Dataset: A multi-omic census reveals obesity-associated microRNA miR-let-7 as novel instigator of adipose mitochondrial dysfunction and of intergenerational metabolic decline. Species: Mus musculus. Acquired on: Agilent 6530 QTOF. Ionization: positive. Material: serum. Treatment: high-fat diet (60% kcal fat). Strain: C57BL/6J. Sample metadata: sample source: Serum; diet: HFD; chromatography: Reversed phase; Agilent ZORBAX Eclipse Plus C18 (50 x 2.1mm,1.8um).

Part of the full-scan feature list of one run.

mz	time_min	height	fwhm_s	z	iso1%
508.312	5.60	5.4e4	2	1	25
513.266	5.60	8.4e3	2	1	30
395.166	5.60	5.5e3	2	-	-
390.212	5.61	6.7e3	2	1	19
552.338	5.61	1.8e4	2	1	36
434.238	5.62	4.4e3	3	1	26
596.365	5.62	6.0e3	2	1	35
244.191	5.64	1.0e4	2	1	17
266.174	5.64	7.8e3	2	1	12
226.181	5.64	5.2e3	2	-	-
406.203	5.69	4.2e3	2	1	37
274.274	5.70	2.5e4	2	1	15
193.085	5.72	5.6e3	2	-	-
175.074	5.73	7.9e3	2	1	10
290.268	5.73	4.3e3	2	-	-
343.295	5.88	1.0e4	2	1	20
365.277	5.88	8.5e3	2	1	21
228.269	5.90	6.0e4	2	1	17
256.300	5.92	3.0e4	2	1	18
616.177	5.92	6.6e3	3	1	41
352.224	5.93	4.2e3	2	1	20
302.305	6.01	4.9e3	2	1	20
603.195	6.02	8.8e3	3	1	28
316.175	6.03	5.6e3	2	1	18
647.221	6.06	7.9e3	3	1	28
227.126	6.10	4.0e4	2	1	11
205.144	6.10	1.7e4	2	1	12
87.045	6.10	6.6e3	2	-	-
222.170	6.10	4.4e3	2	1	22
340.357	6.18	5.5e3	2	1	31
304.300	6.19	4.9e3	2	1	31
256.300	6.20	7.1e4	2	1	20
158.154	6.23	2.8e4	2	1	11
342.373	6.24	4.5e3	2	-	-
340.358	6.26	6.4e3	2	1	27
371.328	6.31	5.2e3	2	1	23
393.309	6.31	4.2e3	2	1	25
298.347	6.33	6.1e3	3	1	23
380.256	6.38	1.3e4	3	1	21
423.235	6.39	4.6e3	5	1	36
261.149	6.40	6.0e3	2	-	-
177.055	6.42	3.1e4	2	1	10
223.097	6.42	2.4e4	2	1	15
149.023	6.42	1.1e4	2	1	9
121.051	6.43	4.9e4	170	-	-
457.159	6.43	4.3e3	2	1	20
284.331	6.45	7.0e3	2	1	21
409.176	6.46	7.5e3	2	1	25
425.153	6.46	4.2e3	2	-	-
235.134	6.46	6.8e3	2	1	15
217.122	6.47	4.6e3	3	1	13
495.127	6.50	5.9e3	2	1	33
326.379	6.52	1.9e5	2	1	23
501.165	6.55	5.1e3	4	1	35
485.191	6.55	8.6e3	3	1	28
480.235	6.55	4.7e3	5	1	34
209.190	6.62	4.4e3	3	-	-
485.190	6.68	1.2e4	3	1	27
480.235	6.68	8.2e3	3	1	28
501.164	6.68	5.7e3	4	1	31
520.341	6.69	7.3e3	3	1	38
568.339	6.70	4.3e3	2	1	34
337.235	6.71	1.7e4	2	1	22
332.281	6.71	6.9e3	2	1	26
191.180	6.71	4.5e3	4	-	-
302.234	6.75	4.6e3	5	1	19
544.340	6.75	1.6e4	3	1	35
566.323	6.75	5.9e3	3	1	34
307.189	6.76	1.1e4	5	1	18
520.340	6.78	5.6e4	3	1	30
104.107	6.78	2.9e4	5	1	7
542.322	6.78	2.1e4	3	1	29
200.201	6.90	4.8e3	3	-	-
101.075	6.96	4.7e3	92	-	-
496.340	6.96	8.4e3	4	1	23
267.173	6.99	2.1e5	2	1	13
98.984	6.99	4.5e4	2	-	-
211.110	6.99	4.4e4	2	1	11
533.336	6.99	2.0e4	2	1	26
369.427	6.99	4.2e3	3	1	14
289.155	7.00	5.4e4	2	1	14
155.047	7.00	1.8e4	2	-	-
368.425	7.00	1.3e4	3	1	26
312.230	7.00	4.9e3	2	-	-
243.136	7.03	5.8e3	2	1	12
64.016	7.06	1.9e4	101	1	4
313.236	7.10	4.3e3	4	-	-
518.322	7.14	1.5e4	6	1	31
496.340	7.15	3.4e4	6	1	28
104.107	7.15	2.6e4	11	-	-
335.218	7.16	4.8e3	3	1	26
335.221	7.16	5.4e3	3	1	23
383.205	7.25	6.2e4	2	1	20
361.223	7.25	2.0e4	2	1	23
399.179	7.25	9.5e3	2	1	20
378.249	7.25	8.3e3	2	1	25
144.982	7.28	6.4e4	4	1	6
103.956	7.28	1.6e4	5	-	-
105.954	7.28	6.5e3	4	-	-
279.160	7.30	1.2e4	3	1	19
